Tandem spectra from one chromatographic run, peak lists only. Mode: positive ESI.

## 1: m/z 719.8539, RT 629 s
(158.9632, 0.51), (200.9534, 0.29), (226.9513, 1.00), (242.9164, 0.27), (243.9432, 0.64)
(245.9403, 0.23), (294.9440, 0.21), (362.9265, 0.47), (379.9220, 0.34), (447.9036, 0.23)

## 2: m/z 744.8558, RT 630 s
(158.9613, 0.33), (200.9499, 0.36), (226.9502, 1.00), (362.9254, 0.36), (404.9081, 0.52)
(430.9104, 0.69), (469.9161, 0.44), (469.9417, 0.35), (472.9049, 0.43), (583.8694, 0.38)

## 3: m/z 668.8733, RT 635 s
(158.9664, 0.32), (226.9532, 1.00), (294.9357, 0.16), (362.9264, 0.46), (430.9179, 0.24)
(446.9059, 0.17), (468.9259, 0.17), (498.9068, 0.34), (566.8868, 0.21), (634.8860, 0.34)

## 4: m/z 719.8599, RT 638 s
(158.9675, 0.25), (200.9494, 0.35), (226.9526, 1.00), (243.9431, 0.33), (294.9381, 0.40)
(310.9214, 0.26), (336.9358, 0.26), (362.9344, 0.38), (379.9129, 0.25), (430.9186, 0.24)

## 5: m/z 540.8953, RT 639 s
(129.9840, 0.31), (131.9889, 0.20), (158.9630, 0.46), (200.9524, 1.00), (226.9483, 0.57)
(243.9337, 0.20), (265.9662, 0.16), (361.2661, 0.16), (476.3146, 0.16), (503.5048, 0.16)

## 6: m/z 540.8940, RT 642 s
(129.9873, 0.44), (158.9647, 0.20), (175.9513, 0.19), (199.9798, 0.16), (200.9517, 1.00)
(226.9517, 0.15), (245.9435, 0.15), (265.9670, 0.19), (538.2413, 0.15), (539.2807, 0.14)

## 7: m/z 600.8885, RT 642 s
(158.9629, 0.36), (216.9379, 0.18), (226.9502, 1.00), (244.9427, 0.14), (294.9388, 0.13)
(362.9271, 0.29), (394.8885, 0.13), (430.9166, 0.48), (498.9040, 0.27), (566.8807, 0.13)

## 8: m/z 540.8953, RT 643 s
(129.9863, 0.27), (135.0072, 0.22), (158.9632, 0.43), (199.9548, 0.15), (200.9517, 1.00)
(226.9506, 0.49), (242.9299, 0.16), (265.9583, 0.23), (423.2143, 0.15), (539.3648, 0.17)

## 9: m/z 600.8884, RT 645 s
(158.9652, 0.28), (173.0818, 0.09), (226.9535, 1.00), (362.9295, 0.21), (371.9309, 0.10)
(430.9153, 0.30), (431.3416, 0.08), (478.3801, 0.08), (498.9002, 0.12), (531.3835, 0.08)

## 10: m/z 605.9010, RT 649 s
(129.9907, 0.22), (159.9656, 0.13), (197.9709, 0.24), (200.9542, 1.00), (225.1167, 0.12)
(226.9522, 0.40), (265.9662, 0.55), (336.9290, 0.21), (493.0320, 0.12), (557.8344, 0.15)

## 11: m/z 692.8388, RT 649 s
(158.9643, 0.28), (200.9577, 0.33), (216.9268, 0.43), (218.9233, 0.20), (226.9505, 1.00)
(226.9838, 0.18), (242.9267, 0.19), (362.9288, 0.20), (420.9071, 0.19), (472.8839, 0.26)

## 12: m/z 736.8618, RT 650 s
(226.9550, 1.00), (294.9398, 0.32), (336.9327, 0.23), (362.9292, 0.55), (430.9184, 0.69)
(465.0508, 0.19), (498.9086, 0.41), (566.8982, 0.36), (634.8831, 0.22), (702.8568, 0.25)

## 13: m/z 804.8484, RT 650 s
(158.9641, 0.26), (226.9558, 1.00), (265.9725, 0.14), (362.9297, 0.48), (430.9221, 0.13)
(432.9225, 0.14), (566.8931, 0.12), (579.8790, 0.12), (634.8847, 0.15), (770.8457, 0.26)

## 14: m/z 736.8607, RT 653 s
(158.9633, 0.26), (226.9506, 1.00), (303.1155, 0.19), (362.9290, 0.34), (381.2890, 0.15)
(430.9118, 0.24), (498.8865, 0.37), (566.8726, 0.17), (634.8700, 0.41), (702.8707, 0.26)

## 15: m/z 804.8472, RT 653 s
(136.0460, 0.13), (226.9515, 1.00), (227.9587, 0.15), (294.9437, 0.15), (362.9221, 0.39)
(430.9147, 0.15), (498.9026, 0.16), (566.8829, 0.20), (634.8845, 0.16), (770.8542, 0.28)

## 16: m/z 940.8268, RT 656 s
(158.9631, 0.44), (226.9518, 1.00), (295.9382, 0.16), (362.9331, 0.28), (430.9152, 0.26)
(431.9113, 0.18), (498.8938, 0.18), (634.8721, 0.17), (655.7541, 0.19), (702.8872, 0.18)

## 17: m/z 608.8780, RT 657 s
(129.9883, 0.13), (158.9632, 0.11), (200.9520, 1.00), (226.9507, 0.52), (265.9646, 0.28)
(270.9728, 0.14), (336.9265, 0.21), (362.9327, 0.20), (506.5633, 0.12), (607.2984, 0.14)

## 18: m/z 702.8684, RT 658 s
(158.9655, 0.18), (226.9522, 1.00), (227.9563, 0.03), (294.9394, 0.19), (362.9282, 0.18)
(363.9384, 0.04), (430.9149, 0.13), (432.9255, 0.03), (498.9014, 0.03), (700.5062, 0.04)

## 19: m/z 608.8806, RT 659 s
(135.0153, 0.19), (158.9643, 0.31), (200.9545, 1.00), (226.9507, 0.27), (270.9779, 0.20)
(294.9450, 0.15), (313.1351, 0.15), (336.9306, 0.30), (449.1682, 0.16), (606.3925, 0.26)

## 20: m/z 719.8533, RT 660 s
(174.9524, 0.13), (226.9531, 1.00), (227.9554, 0.19), (243.9438, 0.16), (265.9619, 0.17)
(311.9255, 0.15), (362.9303, 0.36), (378.9058, 0.21), (379.9165, 0.18), (447.9150, 0.16)

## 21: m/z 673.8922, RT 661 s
(158.9679, 0.33), (200.9530, 1.00), (216.9285, 0.18), (226.9501, 0.68), (265.9592, 0.57)
(336.9347, 0.21), (378.9294, 0.20), (401.9232, 0.18), (404.9131, 0.19), (439.2340, 0.18)

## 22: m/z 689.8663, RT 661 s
(158.9670, 0.26), (200.9521, 0.26), (226.9502, 1.00), (265.9613, 0.28), (294.9385, 0.31)
(362.9268, 0.29), (420.8719, 0.34), (430.9177, 0.34), (656.7973, 0.21), (686.4169, 0.22)

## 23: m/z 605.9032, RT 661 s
(129.9979, 0.13), (135.0055, 0.15), (200.9517, 1.00), (226.9491, 0.41), (232.8876, 0.14)
(265.9567, 0.49), (266.0016, 0.12), (336.9308, 0.14), (362.9220, 0.20), (404.9075, 0.15)

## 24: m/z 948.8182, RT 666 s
(226.9528, 1.00), (362.9271, 0.37), (469.9211, 0.27), (605.9123, 0.36), (608.8764, 0.29)
(676.8582, 0.39), (744.8671, 0.31), (746.9014, 0.35), (809.8412, 0.33), (882.7436, 0.26)

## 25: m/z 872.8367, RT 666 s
(226.9520, 1.00), (362.9258, 0.30), (367.1310, 0.16), (430.9083, 0.16), (469.9264, 0.16)
(498.9142, 0.26), (702.8625, 0.38), (770.8394, 0.17), (838.8453, 0.14), (869.6972, 0.17)

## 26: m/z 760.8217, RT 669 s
(200.9546, 0.23), (221.0532, 0.23), (226.9499, 1.00), (268.9543, 0.25), (294.9406, 0.27)
(336.9305, 0.25), (352.8982, 0.31), (362.9252, 0.31), (430.9109, 0.27), (472.9074, 0.39)

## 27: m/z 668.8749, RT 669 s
(226.9524, 1.00), (259.9186, 0.11), (265.9694, 0.13), (277.1422, 0.12), (362.9272, 0.26)
(430.9135, 0.69), (431.9274, 0.14), (465.2042, 0.16), (498.8937, 0.20), (566.8808, 0.16)

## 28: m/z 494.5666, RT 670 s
(111.1132, 0.11), (158.9638, 0.13), (226.9499, 0.29), (230.9269, 0.12), (305.1700, 0.13)
(356.1547, 0.14), (372.9641, 0.11), (391.2035, 0.11), (427.2097, 0.15), (494.5603, 1.00)

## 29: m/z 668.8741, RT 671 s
(158.9652, 0.25), (226.9513, 1.00), (226.9984, 0.11), (294.9419, 0.16), (310.9089, 0.11)
(311.2925, 0.13), (362.9265, 0.53), (363.9282, 0.11), (430.9135, 0.46), (665.9338, 0.15)

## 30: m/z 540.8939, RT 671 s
(158.9643, 0.17), (200.9512, 1.00), (201.9515, 0.14), (226.9519, 0.36), (242.9307, 0.16)
(265.9565, 0.23), (270.9740, 0.13), (336.9272, 0.43), (393.2256, 0.13), (404.9150, 0.16)

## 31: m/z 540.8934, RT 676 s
(129.9879, 0.21), (130.0033, 0.15), (135.0031, 0.14), (197.9787, 0.30), (200.9513, 1.00)
(226.9477, 0.43), (244.0269, 0.15), (294.9416, 0.14), (336.9319, 0.21), (383.2218, 0.15)

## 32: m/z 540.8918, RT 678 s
(119.0064, 0.15), (129.9899, 0.39), (158.9652, 0.16), (158.9843, 0.15), (200.9534, 1.00)
(226.9509, 0.38), (243.9399, 0.19), (362.9245, 0.18), (374.1913, 0.19), (538.3188, 0.18)

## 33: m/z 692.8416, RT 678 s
(129.9845, 0.18), (200.9516, 0.34), (216.9200, 0.61), (226.9524, 1.00), (352.8957, 0.44)
(420.8841, 0.30), (430.8991, 0.22), (461.8840, 0.19), (469.9336, 0.22), (540.8968, 0.24)

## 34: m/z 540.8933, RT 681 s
(106.9517, 0.21), (107.9647, 0.26), (200.9521, 1.00), (226.9515, 0.33), (242.9330, 0.20)
(266.9655, 0.25), (267.9452, 0.21), (270.0309, 0.24), (328.2536, 0.21), (539.3068, 0.19)

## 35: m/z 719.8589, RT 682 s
(158.9653, 0.25), (218.9280, 0.17), (226.9523, 1.00), (242.9263, 0.44), (243.9479, 0.44)
(244.9751, 0.18), (352.8987, 0.24), (430.9174, 0.38), (447.8952, 0.25), (647.5729, 0.20)

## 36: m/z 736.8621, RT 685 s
(158.9667, 0.68), (226.9530, 0.93), (294.9385, 0.27), (362.9250, 0.45), (363.9223, 0.22)
(430.9128, 1.00), (498.9010, 0.25), (566.8936, 0.27), (567.8831, 0.20), (702.8573, 0.30)

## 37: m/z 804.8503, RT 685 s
(158.9669, 0.17), (226.9524, 1.00), (261.1758, 0.18), (294.9451, 0.23), (362.9279, 0.38)
(430.9161, 0.39), (431.9189, 0.19), (498.8980, 0.26), (540.8820, 0.18), (566.8874, 0.24)

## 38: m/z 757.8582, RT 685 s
(226.9539, 1.00), (265.9655, 0.53), (294.9467, 0.20), (420.8889, 0.20), (430.9587, 0.24)
(432.9193, 0.39), (469.9217, 0.20), (556.8557, 0.21), (566.8771, 0.20), (608.8970, 0.20)

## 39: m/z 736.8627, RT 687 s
(135.0036, 0.16), (158.9651, 0.27), (159.9698, 0.23), (226.9533, 1.00), (362.9262, 0.38)
(430.9166, 0.40), (498.9042, 0.24), (566.8881, 0.32), (634.8931, 0.19), (702.8657, 0.30)

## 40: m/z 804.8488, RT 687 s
(158.9654, 0.32), (226.9501, 1.00), (227.9552, 0.48), (294.9366, 0.24), (362.9271, 0.83)
(430.9151, 0.87), (498.8999, 0.42), (566.8861, 0.24), (702.8590, 0.29), (770.8801, 0.20)

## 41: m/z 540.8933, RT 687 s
(129.9872, 0.14), (158.9654, 0.28), (191.0588, 0.13), (200.9525, 1.00), (223.0956, 0.14)
(226.9523, 0.29), (265.9798, 0.14), (286.1840, 0.14), (319.2355, 0.14), (437.2898, 0.14)

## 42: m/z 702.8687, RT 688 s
(137.1336, 0.03), (158.9658, 0.13), (226.9539, 1.00), (227.9584, 0.06), (294.9403, 0.15)
(362.9323, 0.49), (363.9302, 0.03), (364.9318, 0.06), (430.9189, 0.18), (498.9113, 0.03)

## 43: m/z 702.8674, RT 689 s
(158.9671, 0.13), (226.9544, 1.00), (227.9617, 0.05), (294.9397, 0.12), (295.9384, 0.02)
(362.9291, 0.29), (363.9305, 0.03), (430.9195, 0.07), (498.9155, 0.07), (690.4907, 0.03)

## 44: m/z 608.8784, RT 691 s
(150.1311, 0.19), (174.9388, 0.19), (200.9569, 1.00), (226.9534, 0.45), (242.9141, 0.18)
(266.9717, 0.17), (268.9688, 0.17), (336.9283, 0.26), (375.9280, 0.18), (474.8937, 0.19)

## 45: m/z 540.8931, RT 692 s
(132.9862, 0.15), (180.8751, 0.18), (198.9809, 0.16), (200.9554, 1.00), (201.9528, 0.24)
(243.9400, 0.19), (270.2826, 0.21), (270.9865, 0.16), (271.1634, 0.17), (336.9567, 0.18)

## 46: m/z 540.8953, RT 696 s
(129.9887, 0.19), (135.0040, 0.30), (158.9647, 0.57), (200.9502, 1.00), (226.9541, 0.65)
(266.9746, 0.18), (288.1205, 0.20), (292.2463, 0.20), (362.9263, 0.18), (508.2774, 0.18)

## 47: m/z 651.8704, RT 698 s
(158.9691, 0.21), (174.9396, 0.16), (226.9539, 1.00), (226.9956, 0.16), (243.9414, 0.28)
(336.9284, 0.15), (362.9242, 0.26), (404.9122, 0.19), (514.9088, 0.18), (540.0969, 0.16)

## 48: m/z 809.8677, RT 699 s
(158.9620, 0.32), (200.9570, 0.40), (226.9532, 1.00), (265.9596, 0.30), (336.9322, 0.15)
(362.9253, 0.26), (469.9223, 0.40), (472.9014, 0.23), (532.5405, 0.15), (634.8762, 0.16)

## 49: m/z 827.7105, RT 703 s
(158.9646, 0.37), (226.9508, 1.00), (294.9397, 0.24), (352.8944, 0.31), (362.9368, 0.60)
(430.9170, 0.54), (488.8807, 0.46), (498.8947, 0.26), (608.8808, 0.36), (827.7112, 0.50)

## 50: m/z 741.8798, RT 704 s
(158.9648, 0.21), (226.9516, 1.00), (265.9626, 0.35), (268.9348, 0.20), (268.9609, 0.20)
(336.9257, 0.29), (362.9330, 0.25), (401.9384, 0.36), (472.9180, 0.16), (498.9170, 0.17)

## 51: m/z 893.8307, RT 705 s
(158.9805, 0.19), (226.9544, 1.00), (430.9132, 0.84), (472.9101, 0.24), (498.9075, 0.21)
(566.9022, 0.25), (673.8651, 0.18), (692.9542, 0.25), (702.8752, 0.18), (827.7247, 0.29)

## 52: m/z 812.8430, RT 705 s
(150.1296, 0.42), (226.9532, 1.00), (362.9264, 0.40), (404.9167, 0.26), (430.9138, 0.25)
(469.9253, 0.31), (472.9056, 0.21), (537.9238, 0.23), (540.8810, 0.31), (676.8762, 0.30)

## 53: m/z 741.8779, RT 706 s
(158.9643, 0.38), (200.9528, 0.48), (226.9537, 1.00), (242.9309, 0.25), (265.9641, 0.60)
(336.9289, 0.62), (362.9214, 0.35), (404.9174, 0.29), (430.9256, 0.32), (511.9181, 0.23)

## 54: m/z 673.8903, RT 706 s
(150.0211, 0.19), (197.9703, 0.24), (200.9561, 0.94), (226.9537, 1.00), (257.0818, 0.19)
(265.9634, 0.84), (336.9313, 0.43), (362.9295, 0.21), (404.9174, 0.20), (605.5235, 0.20)

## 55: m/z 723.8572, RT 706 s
(158.9618, 0.25), (226.9504, 0.40), (430.9121, 0.27), (447.9048, 0.19), (547.5027, 0.17)
(668.8776, 0.16), (673.9144, 0.19), (685.4348, 1.00), (686.4438, 0.75), (721.4805, 0.19)

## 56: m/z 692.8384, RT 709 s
(158.9675, 0.32), (200.9495, 0.25), (216.9268, 0.29), (218.9229, 0.24), (226.9512, 1.00)
(265.9659, 0.43), (362.9233, 0.29), (384.3129, 0.20), (420.9016, 0.19), (430.9011, 0.22)

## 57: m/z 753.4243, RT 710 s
(158.9688, 0.10), (216.9227, 0.13), (226.9542, 0.24), (404.8933, 0.09), (685.4337, 1.00)
(686.4308, 0.40), (709.3729, 0.13), (710.3959, 0.13), (711.3752, 0.18), (744.8649, 0.09)

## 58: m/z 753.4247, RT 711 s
(226.9541, 0.61), (242.9635, 0.20), (265.9720, 0.20), (294.9449, 0.20), (362.9243, 0.52)
(685.4371, 1.00), (686.4327, 0.63), (709.3767, 0.25), (711.3743, 0.35), (712.3785, 0.20)

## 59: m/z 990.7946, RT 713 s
(226.9516, 1.00), (294.9480, 0.17), (430.9250, 0.15), (431.9196, 0.16), (498.9034, 0.15)
(566.8932, 0.15), (582.8663, 0.19), (669.1681, 0.15), (685.4518, 0.16), (990.7941, 0.39)

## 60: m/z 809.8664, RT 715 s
(150.1289, 1.00), (158.9645, 0.16), (218.0757, 0.10), (226.9539, 0.23), (265.9663, 0.38)
(336.9272, 0.25), (362.9305, 0.35), (401.9330, 0.10), (404.9220, 0.15), (430.9195, 0.13)

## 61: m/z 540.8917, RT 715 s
(45.9169, 0.18), (129.9901, 0.28), (130.9930, 0.18), (135.0052, 0.18), (158.9662, 0.55)
(200.9540, 1.00), (203.1177, 0.17), (226.9554, 0.35), (282.2886, 0.18), (333.9583, 0.28)

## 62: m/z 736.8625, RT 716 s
(158.9672, 0.42), (226.9534, 1.00), (362.9281, 0.34), (430.9149, 0.57), (431.9222, 0.18)
(498.8949, 0.13), (566.8991, 0.22), (604.8614, 0.14), (634.8743, 0.35), (702.8646, 0.14)

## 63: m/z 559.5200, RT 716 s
(158.9652, 0.13), (160.9682, 0.06), (161.0212, 0.06), (200.9596, 0.08), (216.9227, 0.18)
(226.9527, 0.15), (336.9335, 0.06), (363.9613, 0.06), (514.2386, 0.06), (559.5178, 1.00)

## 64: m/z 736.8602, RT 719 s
(197.9780, 0.13), (226.9513, 1.00), (265.9730, 0.13), (362.9283, 0.40), (369.1884, 0.12)
(430.9125, 0.20), (431.9203, 0.29), (498.8934, 0.18), (634.8743, 0.16), (702.8654, 0.22)

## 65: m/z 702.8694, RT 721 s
(158.9639, 0.11), (176.9767, 0.03), (226.9520, 1.00), (227.9560, 0.08), (294.9359, 0.15)
(362.9247, 0.33), (363.9280, 0.03), (430.9122, 0.12), (431.9105, 0.03), (498.8986, 0.02)

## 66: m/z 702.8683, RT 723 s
(158.9639, 0.04), (226.9520, 1.00), (227.9519, 0.06), (294.9377, 0.11), (362.9272, 0.26)
(364.9260, 0.04), (430.9157, 0.15), (498.9044, 0.07), (566.8938, 0.03), (700.5933, 0.03)

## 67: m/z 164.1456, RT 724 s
(108.0822, 0.15), (119.0742, 0.18), (120.0833, 0.32), (134.0977, 1.00), (135.1036, 0.74)
(136.1123, 0.35), (146.0945, 0.28), (148.1126, 0.31), (149.1176, 0.32), (150.1213, 0.22)

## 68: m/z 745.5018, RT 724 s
(200.9514, 0.30), (226.9505, 0.28), (243.9257, 0.11), (311.9370, 0.13), (313.2765, 0.16)
(336.9306, 0.28), (362.9247, 0.15), (404.9133, 0.32), (433.2335, 1.00), (434.2365, 0.24)

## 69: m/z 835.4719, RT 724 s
(158.9619, 0.14), (226.9538, 0.70), (294.9444, 0.23), (362.9292, 0.89), (430.9131, 1.00)
(498.8995, 0.21), (566.8837, 0.19), (634.8752, 0.16), (767.4863, 0.40), (768.4948, 0.19)

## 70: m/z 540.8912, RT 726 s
(129.9870, 0.30), (135.0040, 0.19), (158.9619, 0.18), (197.9756, 0.12), (197.9860, 0.11)
(200.9532, 1.00), (226.9515, 0.35), (243.9442, 0.12), (269.9317, 0.11), (310.9379, 0.12)

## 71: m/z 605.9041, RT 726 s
(129.9888, 0.26), (198.9766, 0.15), (200.9539, 1.00), (226.9527, 0.68), (228.9601, 0.15)
(265.9603, 0.48), (266.9653, 0.20), (336.9248, 0.15), (434.9006, 0.16), (504.4208, 0.15)

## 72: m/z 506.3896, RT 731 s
(158.9637, 0.18), (226.9487, 0.13), (235.0534, 0.12), (235.1206, 0.13), (243.9323, 0.12)
(251.2441, 0.12), (265.9723, 0.13), (371.1849, 0.14), (470.9807, 0.13), (506.3920, 1.00)

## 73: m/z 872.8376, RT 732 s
(158.9639, 0.20), (226.9537, 1.00), (294.9394, 0.30), (362.9269, 0.34), (430.9137, 0.34)
(431.9091, 0.14), (432.9308, 0.13), (566.8946, 0.12), (702.8671, 0.24), (869.6927, 0.15)

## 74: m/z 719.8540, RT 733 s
(158.9645, 0.29), (226.9523, 1.00), (242.9262, 0.28), (294.9388, 0.28), (311.0217, 0.18)
(362.9453, 0.20), (378.9037, 0.18), (379.9130, 0.31), (430.9208, 0.42), (472.8972, 0.20)

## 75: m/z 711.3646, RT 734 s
(226.9889, 1.00), (243.9584, 0.13), (269.0077, 0.16), (362.9834, 0.21), (379.9867, 0.18)
(430.9724, 0.20), (432.9841, 0.14), (515.9656, 0.12), (573.2333, 0.12), (582.9716, 0.12)

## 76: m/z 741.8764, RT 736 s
(200.9846, 0.32), (226.9888, 1.00), (246.8205, 0.22), (266.0052, 0.54), (336.9810, 0.50)
(362.9850, 0.27), (404.9814, 0.20), (430.9846, 0.19), (433.2991, 0.91), (439.2770, 0.24)

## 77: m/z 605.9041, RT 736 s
(130.0170, 0.15), (133.0093, 0.15), (157.0112, 0.16), (158.9896, 0.46), (200.9847, 1.00)
(226.9891, 0.69), (266.0048, 0.81), (295.9859, 0.15), (323.0142, 0.18), (336.9802, 0.22)

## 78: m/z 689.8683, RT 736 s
(226.9870, 1.00), (276.9821, 0.12), (286.9545, 0.11), (352.9601, 0.13), (362.9819, 0.13)
(409.2001, 0.11), (420.9522, 0.19), (430.9824, 0.28), (605.9967, 0.13), (635.9912, 0.12)

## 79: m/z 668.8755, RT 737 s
(158.9621, 0.32), (226.9526, 1.00), (227.9575, 0.18), (362.9284, 0.63), (430.9145, 0.65)
(430.9627, 0.15), (498.8993, 0.25), (507.1512, 0.13), (566.8954, 0.34), (635.8973, 0.16)

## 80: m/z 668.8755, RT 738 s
(158.9666, 0.14), (226.9529, 1.00), (352.8927, 0.10), (362.9298, 0.56), (430.9170, 0.47)
(431.9254, 0.10), (498.9035, 0.40), (566.8953, 0.36), (634.8782, 0.11), (638.8475, 0.14)

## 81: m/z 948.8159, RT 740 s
(226.9891, 1.00), (244.9623, 0.16), (266.0051, 0.28), (401.9992, 0.18), (430.9945, 0.41)
(674.0048, 0.19), (702.9755, 0.32), (762.9190, 0.16), (809.9957, 0.22), (880.8994, 0.37)

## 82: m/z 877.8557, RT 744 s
(226.9515, 1.00), (294.9354, 0.38), (336.9294, 0.34), (362.9243, 0.67), (401.9381, 0.27)
(404.9201, 0.33), (430.9120, 0.50), (469.9261, 0.41), (472.9043, 0.28), (540.8770, 0.27)

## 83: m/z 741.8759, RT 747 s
(159.0148, 0.25), (201.0163, 0.36), (227.0243, 1.00), (266.0474, 0.67), (337.0365, 0.35)
(363.0452, 0.38), (364.0365, 0.22), (402.0723, 0.26), (432.0605, 0.30), (433.3711, 0.38)

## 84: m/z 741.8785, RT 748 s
(201.0185, 0.23), (227.0260, 0.56), (228.0228, 0.15), (243.0078, 0.47), (266.0507, 0.43)
(311.0099, 0.14), (337.0382, 1.00), (402.0681, 0.14), (431.0574, 0.23), (433.3747, 0.34)

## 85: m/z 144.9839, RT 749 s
(103.9710, 0.49), (105.9704, 0.29), (121.9854, 1.00), (123.9840, 0.20), (131.0808, 0.18)
(131.9824, 0.52), (132.0882, 0.11), (132.9864, 0.10), (133.9848, 0.13)

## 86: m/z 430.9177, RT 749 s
(76.9860, 0.08), (90.9895, 0.21), (123.0659, 0.06), (158.9910, 1.00), (159.9936, 0.06)
(213.0362, 0.06), (226.9892, 0.55), (227.9903, 0.08), (311.3425, 0.07), (414.4309, 0.06)

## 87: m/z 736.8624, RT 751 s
(158.9880, 0.20), (226.9865, 1.00), (294.9890, 0.15), (362.9840, 0.12), (430.9802, 0.53)
(498.9827, 0.26), (566.9670, 0.35), (634.9705, 0.16), (702.9821, 0.16), (703.9568, 0.11)

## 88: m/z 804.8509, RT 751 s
(158.9854, 0.20), (226.9859, 1.00), (362.9815, 0.22), (409.2733, 0.11), (430.9804, 0.41)
(498.9766, 0.30), (566.9816, 0.12), (634.9777, 0.11), (702.9639, 0.27), (770.9518, 0.20)

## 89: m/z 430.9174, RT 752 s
(90.9895, 0.19), (130.0112, 0.04), (133.0103, 0.04), (158.9890, 1.00), (206.8341, 0.04)
(226.9886, 0.18), (227.0321, 0.06), (311.3420, 0.05), (389.2742, 0.04), (418.2522, 0.06)

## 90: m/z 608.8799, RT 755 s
(158.9647, 0.32), (200.9540, 0.34), (226.9551, 0.38), (265.9659, 0.21), (270.9727, 0.20)
(336.9309, 1.00), (362.9274, 0.31), (404.9112, 0.24), (430.9146, 0.17), (498.9026, 0.17)

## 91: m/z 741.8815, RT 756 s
(200.9494, 0.57), (226.9521, 1.00), (265.9640, 0.56), (266.9742, 0.27), (336.9291, 0.89)
(362.9239, 0.71), (401.9380, 0.34), (404.9202, 0.40), (430.9152, 0.45), (433.2334, 0.32)

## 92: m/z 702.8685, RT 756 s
(158.9651, 0.10), (226.9530, 1.00), (227.9526, 0.03), (228.9566, 0.03), (294.9403, 0.11)
(362.9282, 0.32), (363.9294, 0.04), (430.9182, 0.11), (431.9250, 0.03), (498.9049, 0.03)

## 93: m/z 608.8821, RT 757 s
(200.9555, 0.38), (226.9515, 1.00), (265.9630, 0.28), (270.9810, 0.26), (336.9282, 0.88)
(337.9359, 0.24), (362.9245, 0.26), (404.9154, 0.42), (472.9045, 0.24), (584.8846, 0.25)

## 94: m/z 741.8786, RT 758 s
(200.9863, 0.72), (226.9883, 1.00), (266.0080, 0.56), (334.0040, 0.24), (336.9835, 0.63)
(354.9642, 0.22), (362.9860, 0.39), (404.9760, 0.27), (430.9836, 0.29), (498.9885, 0.30)

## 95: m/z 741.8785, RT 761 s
(130.0087, 0.13), (198.0121, 0.20), (200.9839, 0.51), (226.9874, 1.00), (266.0045, 0.45)
(336.9770, 0.32), (430.9805, 0.22), (447.9637, 0.14), (470.0151, 0.13), (634.9752, 0.14)

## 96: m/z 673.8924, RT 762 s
(131.0356, 0.19), (159.0180, 0.23), (201.0170, 0.56), (227.0229, 0.42), (266.0481, 1.00)
(269.0464, 0.23), (337.0413, 0.45), (363.0416, 0.18), (431.0472, 0.23), (431.0781, 0.19)

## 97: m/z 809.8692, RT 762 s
(227.0221, 1.00), (295.0317, 0.28), (334.0674, 0.29), (337.0314, 0.40), (363.0422, 0.55)
(402.0724, 0.24), (405.0527, 0.41), (431.0599, 0.25), (470.0776, 0.26), (503.0388, 0.27)

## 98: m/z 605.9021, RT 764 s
(158.9912, 0.19), (191.1355, 0.18), (200.9845, 1.00), (226.9898, 0.73), (262.1982, 0.18)
(266.0065, 0.58), (267.0130, 0.18), (268.9856, 0.18), (336.9947, 0.24), (579.4516, 0.18)

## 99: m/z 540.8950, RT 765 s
(158.9656, 0.33), (197.9762, 0.14), (200.9538, 1.00), (202.9891, 0.15), (226.9542, 0.32)
(242.9282, 0.12), (263.1322, 0.14), (265.9682, 0.23), (298.9185, 0.12), (467.2353, 0.15)

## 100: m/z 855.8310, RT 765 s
(226.9494, 1.00), (243.9435, 0.21), (265.9607, 0.19), (362.9247, 0.32), (379.9165, 0.26)
(430.9215, 0.43), (447.9094, 0.29), (539.2274, 0.21), (583.8908, 0.21), (853.7181, 0.24)

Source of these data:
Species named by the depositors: Scleractinia
Acquired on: maXis
Preparation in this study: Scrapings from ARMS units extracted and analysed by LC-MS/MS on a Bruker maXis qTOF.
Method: maXis qTOF LC-MS
Setting: coral reef with pH gradient, Papua New Guinea
Material: ARMS unit scrapings
Data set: Papua New Guinea pH gradient ARMS
Accession: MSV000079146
